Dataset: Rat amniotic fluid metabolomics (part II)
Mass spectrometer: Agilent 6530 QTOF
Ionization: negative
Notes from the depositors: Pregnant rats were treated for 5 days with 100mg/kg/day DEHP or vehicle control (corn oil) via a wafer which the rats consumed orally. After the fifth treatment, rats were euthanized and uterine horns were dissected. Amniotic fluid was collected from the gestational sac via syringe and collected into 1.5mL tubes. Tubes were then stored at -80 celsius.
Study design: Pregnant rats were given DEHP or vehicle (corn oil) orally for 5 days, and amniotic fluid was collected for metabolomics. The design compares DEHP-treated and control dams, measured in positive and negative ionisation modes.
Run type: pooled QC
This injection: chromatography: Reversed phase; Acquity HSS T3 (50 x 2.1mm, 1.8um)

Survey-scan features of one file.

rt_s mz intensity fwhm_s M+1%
28 162.839 1.1e4 3 -
28 160.842 1.0e4 3 -
29 386.939 1.9e4 2 -
29 262.930 1.6e4 3 -
29 148.949 1.0e4 4 16
29 114.989 9.8e3 4 15
29 264.928 9.6e3 3 26
29 388.938 9.3e3 2 31
29 387.941 8.4e3 2 -
29 322.941 8.2e3 3 36
29 158.978 1.0e5 4 17
29 272.959 7.3e4 3 29
29 340.946 9.6e3 3 25
30 259.078 2.2e4 2 23
30 408.933 1.0e4 2 -
30 226.966 5.6e4 3 19
30 294.953 3.6e4 3 18
30 327.066 2.5e4 4 20
30 395.053 1.7e4 4 27
30 476.922 5.9e3 2 40
30 544.910 5.3e3 2 35
31 362.941 4.9e4 3 22
31 463.041 1.9e4 2 26
31 430.928 1.8e4 2 20
31 498.916 1.5e4 2 20
31 566.903 1.5e4 3 -
31 531.029 1.2e4 2 23
31 599.015 1.1e4 2 29
31 634.890 1.0e4 3 -
31 667.003 9.1e3 2 -
31 734.990 7.6e3 2 -
31 802.978 6.2e3 2 -
31 721.109 5.6e3 2 -
31 770.867 5.1e3 3 34
31 452.923 9.7e4 3 8
31 520.911 8.2e4 3 9
31 588.898 7.7e4 2 10
31 656.885 4.6e4 3 11
31 417.048 3.6e4 3 11
31 724.873 3.4e4 2 -
31 485.035 3.3e4 2 12
31 621.010 3.2e4 2 14
31 688.998 3.0e4 2 16
31 553.023 2.9e4 2 14
31 792.861 2.5e4 2 -
31 756.985 2.1e4 2 -
31 604.871 8.7e3 2 -
31 672.860 6.0e3 2 -
31 517.147 5.9e3 3 -
32 112.986 3.6e5 3 2
32 248.960 1.9e5 3 5
32 316.948 1.5e5 3 6
32 384.936 1.0e5 3 7
32 180.972 6.7e4 3 -
32 349.060 4.3e4 3 11
32 281.073 3.7e4 3 10
32 254.916 2.4e4 2 -
32 536.885 8.3e3 2 -
32 400.909 5.1e3 2 -
32 306.919 3.5e4 2 -
32 374.906 2.2e4 2 -
32 578.870 1.5e4 2 -
32 427.166 1.1e4 4 30
32 199.069 7.6e3 5 -
32 495.153 6.7e3 4 -
32 610.981 5.4e3 2 -
33 213.085 1.2e5 4 9
33 102.957 7.1e4 2 -
33 238.931 4.0e4 2 -
33 296.890 3.4e4 2 -
33 228.903 2.8e4 2 -
33 104.954 2.2e4 2 -
33 298.887 2.2e4 2 -
33 230.900 1.6e4 2 -
33 170.944 1.5e4 3 -
33 381.173 1.3e4 2 -
33 354.849 1.3e4 2 -
33 240.929 1.3e4 3 -
33 356.846 1.2e4 2 -
33 449.160 9.5e3 3 -
33 492.822 7.9e3 3 -
33 424.833 7.7e3 2 -
33 359.177 6.4e3 2 -
33 92.929 5.4e4 9 -
33 145.097 4.5e4 3 -
33 278.830 3.1e4 4 -
33 288.858 2.6e4 3 -
33 286.861 2.5e4 3 -
33 313.186 2.3e4 2 14
33 276.833 2.2e4 4 -
33 280.827 1.5e4 3 -
33 220.871 1.4e4 4 -
33 218.873 1.4e4 4 -
33 338.785 6.5e3 3 -
33 580.649 6.0e3 3 -
33 160.915 5.9e3 5 -
33 462.735 5.9e3 2 -
33 96.923 5.8e3 9 -
33 272.795 5.4e3 2 -
33 404.776 5.3e3 3 -
33 590.678 5.2e3 3 -
34 336.788 9.6e3 4 -
34 172.022 6.8e3 3 -
34 222.049 6.5e3 3 -
34 334.791 5.6e3 4 -
34 154.061 2.2e4 5 10
35 179.056 1.8e5 3 7
35 225.061 7.9e4 4 8
35 118.051 6.4e4 4 -
35 298.113 5.6e4 3 -
35 89.025 3.0e4 3 -
35 161.045 1.7e4 3 -
35 173.104 1.1e4 4 -
35 284.099 8.1e3 3 -
37 145.062 5.0e4 4 -
37 94.926 3.2e4 9 -
37 124.008 9.2e3 6 -
37 386.714 8.7e3 7 -
37 502.632 8.3e3 4 -
37 61.990 8.0e3 3 -
37 504.630 6.7e3 4 -
37 215.034 2.0e6 3 7
37 135.030 5.9e5 4 4
37 195.051 5.6e4 3 -
37 268.802 4.3e4 6 -
37 157.037 3.3e4 2 5
37 152.884 2.8e4 6 -
37 270.799 2.8e4 6 -
37 150.887 2.8e4 6 -
37 266.805 2.8e4 6 -
37 192.995 2.3e4 3 -
37 210.843 2.2e4 6 -
37 208.846 1.8e4 6 -
37 326.760 1.7e4 6 -
37 165.041 1.6e4 3 -
37 260.982 1.6e4 4 -
37 328.757 1.4e4 6 -
37 272.055 1.3e4 3 -
37 212.840 1.2e4 6 -
37 154.882 9.5e3 6 -
37 384.719 8.2e3 4 -
37 187.036 7.1e3 3 -
37 372.116 6.4e3 2 -
37 558.596 5.7e3 3 -
38 356.121 3.4e4 3 -
38 130.062 2.8e4 3 -
38 955.975 1.2e4 7 22
38 88.041 8.2e3 3 -
38 250.949 6.5e3 3 -
38 305.937 6.2e3 4 -
38 341.912 6.0e3 2 -
38 303.939 5.5e3 2 -
38 256.061 1.5e5 3 10
38 377.088 1.9e4 3 20
38 160.842 1.4e4 3 -
38 162.839 1.3e4 3 -
38 185.023 1.0e4 4 -
38 308.099 8.0e3 4 -
39 199.039 1.7e5 3 7
39 133.015 1.3e5 3 4
39 175.026 7.4e4 3 -
39 149.046 4.9e4 3 -
39 254.983 2.1e4 3 -
39 269.057 1.8e4 3 -
39 347.076 1.5e4 3 -
39 209.069 1.5e4 3 -
39 229.048 1.1e4 4 -
39 115.005 9.4e3 3 -
39 293.055 9.1e3 3 -
39 274.103 9.0e3 4 -
39 300.037 6.8e3 3 -
39 539.140 6.3e3 3 -
39 231.050 5.2e3 3 -
40 155.011 4.2e4 3 -
40 119.036 4.0e4 3 6
40 146.046 3.3e4 2 -
40 144.031 2.7e4 3 -
40 167.022 2.4e4 3 -
40 226.997 2.1e4 3 -
40 173.096 1.2e4 3 -
40 111.020 9.5e3 3 -
40 131.048 8.7e3 4 -
40 243.062 8.5e3 3 -
40 126.020 6.7e3 4 -
40 281.053 6.6e3 2 -
41 145.015 1.2e5 3 -
41 112.042 9.7e4 3 -
41 190.020 7.0e4 3 -
41 105.020 4.2e4 3 -
41 247.978 1.8e4 3 -
41 140.997 1.5e4 3 -
41 269.961 1.0e4 3 -
41 116.036 5.5e3 3 -
41 327.920 5.3e3 3 -
41 142.996 5.2e3 4 -
41 87.010 2.2e4 3 -
41 144.968 1.8e4 3 -
41 101.025 1.4e4 3 -
41 202.972 8.1e3 3 -
41 146.965 6.7e3 3 -
41 202.926 6.1e3 3 -
42 191.019 9.2e5 4 6
42 197.807 9.3e4 3 3
42 248.977 8.6e4 5 9
42 195.810 7.3e4 4 -
42 270.960 4.9e4 4 9
42 111.009 2.6e4 3 -
42 328.918 2.2e4 4 18
42 388.875 1.1e4 4 -
42 386.878 1.1e4 4 -
42 306.936 1.0e4 4 -
42 201.802 9.0e3 4 -
42 308.932 7.3e3 3 -
42 404.026 5.4e3 3 -
43 405.029 7.6e4 3 15
43 248.979 7.4e4 4 11
43 427.011 4.5e4 3 14
43 448.993 2.9e4 3 15
43 641.021 1.2e4 2 -
43 619.038 1.2e4 2 -
43 506.951 1.1e4 4 -
43 663.002 8.0e3 2 28
43 684.985 5.8e3 2 -
43 564.911 5.8e3 3 -
44 260.023 1.1e4 4 -
45 147.029 9.1e3 3 -
46 129.018 8.3e3 4 -
46 213.888 6.0e3 3 -
46 149.043 5.5e3 5 -
47 166.013 1.3e4 7 -
47 226.995 7.4e3 6 10
47 204.941 6.5e3 3 -
47 279.038 1.4e4 6 -
48 146.982 6.6e4 4 3
48 258.998 1.4e4 4 -
48 208.975 1.1e4 6 -
48 201.038 1.3e5 4 7
48 125.001 3.6e4 5 -
48 313.051 1.3e4 3 -
48 126.998 1.3e4 5 -
49 89.025 9.4e5 4 3
49 187.042 1.4e5 4 8
49 179.056 5.8e4 5 8
49 186.044 3.7e4 3 -
49 307.035 5.6e3 5 -
49 352.062 7.4e3 4 -
49 298.007 7.4e3 4 -
50 240.049 4.7e4 4 11
50 173.009 2.4e4 7 -
50 218.067 1.9e4 4 -
50 155.009 9.4e3 7 7
50 430.083 7.0e3 3 -
50 391.072 5.7e3 2 -
50 128.035 7.7e5 4 6
50 257.077 4.9e4 3 14
50 185.993 3.8e4 4 -
50 308.098 2.2e4 5 15
50 337.019 1.3e4 3 14
50 187.991 1.3e4 4 -
51 164.011 2.0e4 4 -
51 146.046 9.9e3 4 -
51 394.975 6.1e3 4 19
51 372.104 2.1e4 5 20
52 112.040 2.1e4 4 -
52 112.986 1.5e4 6 -
52 190.018 1.2e4 4 -
52 116.071 1.2e4 5 5
52 131.044 7.4e3 5 -
54 243.061 1.8e4 4 -
54 216.039 6.4e3 5 -
54 145.014 5.5e4 4 -
54 157.012 1.3e4 6 -
54 346.056 7.2e3 4 21
55 180.066 2.5e4 5 -
55 148.043 2.3e4 5 -
55 111.017 7.6e3 11 -
55 262.059 7.3e3 4 -
56 189.041 1.6e5 3 8
56 115.004 3.1e4 2 -
58 278.996 5.1e4 2 12
58 150.985 1.3e4 3 6
58 216.988 9.0e3 2 -
58 148.939 8.9e3 2 -
58 156.972 8.7e3 2 -
58 133.010 6.5e3 2 -
58 424.098 6.1e3 2 -
58 174.985 5.3e3 2 -
58 166.980 4.5e4 2 8
58 195.007 6.0e3 2 -
59 180.024 1.9e4 2 -
60 405.029 2.3e4 2 -
60 303.034 2.1e4 5 -
60 248.978 1.6e4 3 -
60 310.969 1.4e4 3 10
60 111.009 1.4e4 3 -
60 427.011 8.3e3 3 -
60 270.960 7.5e3 2 -
60 193.024 7.5e3 3 -
60 250.976 5.5e3 3 -
61 157.012 9.7e3 15 -
61 288.986 7.5e3 4 -
61 332.951 5.3e3 4 -
62 135.030 1.1e4 8 10
63 129.020 1.3e4 5 -
63 173.009 1.2e4 6 -
63 117.020 1.1e5 4 5
63 174.978 9.5e3 4 -
63 73.030 8.7e3 4 -
63 236.969 8.0e3 4 -
63 229.033 7.9e3 4 -
66 215.033 9.7e3 22 -
66 238.032 7.9e3 4 -
70 128.035 2.0e5 5 6
70 372.104 2.2e4 6 20
70 247.984 1.4e4 5 -
70 185.994 1.3e4 6 9
70 257.077 9.7e3 4 13
70 196.023 7.6e3 6 16
70 240.044 6.3e3 5 -
70 331.091 5.7e3 6 20
73 130.051 2.1e4 5 -
73 115.004 6.4e3 4 -
74 151.026 2.3e4 7 8
74 160.061 1.0e4 4 -
75 292.080 5.2e3 20 -
76 204.087 1.4e4 4 -
77 238.025 2.1e4 7 14
77 300.015 1.4e4 8 12
77 361.132 1.1e4 3 -
77 384.124 1.1e4 5 17
77 441.081 7.6e3 6 26
77 180.066 2.3e5 6 10
77 424.136 5.4e4 4 19
77 383.122 5.4e4 4 18
77 248.053 1.7e4 15 -
77 216.043 1.1e4 6 -
77 586.177 5.8e3 4 38
77 503.071 5.7e3 6 29
78 117.019 8.5e4 4 5
78 73.030 5.1e3 5 -
78 279.039 1.4e5 10 11
80 243.062 2.6e4 7 12
80 161.045 2.1e4 4 7
80 289.067 1.6e4 5 15
80 96.960 7.5e3 30 -
80 282.038 6.3e3 9 22
81 189.040 4.1e4 5 -
81 333.094 9.6e3 4 14
81 260.027 9.2e3 4 16
81 147.065 1.2e4 6 -
82 154.918 5.7e3 28 -
83 171.027 1.2e4 6 7
83 160.998 6.3e3 5 -
84 222.988 5.4e3 5 -
85 162.838 6.8e3 16 -
86 160.842 7.4e3 14 -
86 188.002 5.5e3 8 -
87 217.030 8.6e3 15 10
87 234.098 8.4e3 4 -
87 215.035 2.2e4 10 -
87 266.057 5.2e3 11 -
88 462.240 1.6e4 10 -
88 188.045 7.8e3 10 -
88 310.149 5.8e3 11 -
88 130.087 2.4e5 10 7
88 283.163 8.8e3 10 -
88 255.960 7.2e3 11 -
88 226.074 6.7e3 11 -
88 351.078 5.6e3 10 -
89 253.092 7.0e3 7 16
92 179.055 8.0e3 13 -
92 481.164 5.3e3 10 -
93 547.330 3.6e4 9 28
93 576.283 2.2e4 9 30
93 966.001 8.4e3 1328 -
93 491.193 8.4e3 9 28
93 260.045 5.8e3 13 17
93 205.036 5.5e3 4 -
93 198.074 2.7e4 11 -
93 204.087 1.9e4 4 -
94 147.066 1.5e4 4 -
94 273.073 1.9e4 12 -
94 358.161 1.1e4 11 -
94 227.067 8.9e3 12 19
94 389.186 5.5e3 12 17
95 144.066 7.6e3 5 -
95 103.040 1.1e4 10 -
96 263.044 4.9e4 19 11
98 317.099 6.0e3 7 19
99 129.061 5.7e4 10 -
102 164.944 7.1e3 64 -
105 302.065 2.4e4 7 -
105 370.136 7.0e3 4 20
105 145.051 9.6e3 6 11
105 304.062 6.8e3 7 -
106 131.035 7.7e3 6 -
108 267.073 1.7e4 5 15
110 343.076 5.4e3 5 16
110 160.043 7.3e4 7 10
110 228.031 1.4e4 7 8
